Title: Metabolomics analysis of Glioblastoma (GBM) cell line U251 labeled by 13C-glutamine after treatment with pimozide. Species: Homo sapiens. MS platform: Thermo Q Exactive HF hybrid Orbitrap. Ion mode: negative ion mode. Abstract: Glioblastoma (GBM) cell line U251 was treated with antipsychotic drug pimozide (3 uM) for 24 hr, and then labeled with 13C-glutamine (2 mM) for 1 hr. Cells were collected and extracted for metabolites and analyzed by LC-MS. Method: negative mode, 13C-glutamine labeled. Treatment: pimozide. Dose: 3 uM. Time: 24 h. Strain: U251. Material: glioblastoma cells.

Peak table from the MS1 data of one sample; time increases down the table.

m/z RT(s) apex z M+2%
152.060 65 1.6e6 - -
208.018 65 1.6e6 - -
292.956 65 9.1e5 - -
134.037 65 8.3e5 - -
74.025 65 8.2e5 - -
248.863 65 7.4e5 - -
189.989 65 7.1e5 - -
194.002 65 6.7e5 - -
221.975 65 3.0e5 - -
243.956 65 2.9e5 - -
358.053 65 2.6e5 - -
341.090 65 2.0e5 - -
261.963 65 1.5e6 - -
218.034 65 1.3e6 - -
219.978 65 1.1e6 - -
170.902 65 6.1e5 - -
404.071 65 5.5e5 - -
386.939 65 5.4e5 - -
408.165 65 4.9e5 - -
296.999 65 2.7e5 - -
336.072 65 2.0e5 - -
255.007 65 1.9e5 - -
350.962 65 1.8e6 - -
242.080 65 1.4e6 - -
136.033 65 1.0e6 - -
154.028 65 8.9e5 - -
350.031 65 8.5e5 - -
326.935 65 8.3e5 - -
270.037 65 6.4e5 - -
479.978 65 6.3e5 - -
171.039 65 3.1e5 - -
403.903 65 3.0e5 - -
156.025 65 2.1e5 - -
276.128 65 5.7e5 - -
138.971 65 2.2e5 - -
277.051 66 8.1e5 - -
189.035 66 6.9e5 - -
128.892 66 2.5e5 - -
294.069 66 1.0e6 - -
345.945 66 7.3e5 - -
192.988 66 5.8e5 - -
410.918 66 5.7e5 - -
176.043 66 4.3e5 - -
352.028 66 5.9e5 - -
293.075 66 2.8e5 - -
103.059 66 7.7e5 - -
174.046 66 6.4e5 - -
286.995 66 2.7e5 - -
383.073 66 4.7e5 - -
276.935 66 4.5e5 - -
221.975 66 2.3e5 - -
235.942 66 2.3e5 - -
259.022 66 1.7e5 - -
321.100 66 4.3e5 - -
280.827 66 1.8e5 - -
120.012 67 1.2e6 - -
318.091 67 2.4e5 - -
287.986 67 1.1e6 - -
328.980 67 8.7e5 - -
445.073 67 4.3e5 - -
462.036 67 4.0e5 - -
363.071 67 3.9e5 - -
219.062 67 3.7e5 - -
358.053 67 2.6e5 - -
466.019 67 2.4e5 - -
343.083 67 2.3e5 - -
378.056 67 2.1e5 - -
336.071 67 2.0e5 - -
442.038 67 1.1e6 - -
406.062 67 1.1e6 - -
315.081 67 1.0e6 - -
132.049 67 9.9e5 - -
244.023 67 8.6e5 - -
323.108 67 8.5e5 1 -
269.014 67 7.1e5 - -
444.037 67 6.1e5 - -
272.000 67 4.4e5 - -
268.991 67 2.5e5 - -
467.055 67 2.5e5 - -
379.063 67 1.5e6 - -
437.022 67 4.3e5 - -
382.072 67 2.1e5 - -
253.010 67 1.3e6 - -
385.902 67 8.4e5 - -
240.958 67 7.2e5 - -
401.045 67 7.2e5 - -
504.039 67 4.9e5 - -
213.079 67 3.9e5 - -
197.055 67 2.8e5 - -
368.999 67 2.1e5 - -
231.998 67 2.7e5 - -
321.919 67 2.2e5 - -
499.022 67 1.8e5 - -
200.015 67 5.2e5 - -
137.034 67 2.0e5 - -
187.861 67 2.0e5 - -
501.995 68 2.4e5 - -
192.018 68 1.5e6 - -
269.983 68 1.4e6 - -
291.966 68 6.4e5 - -
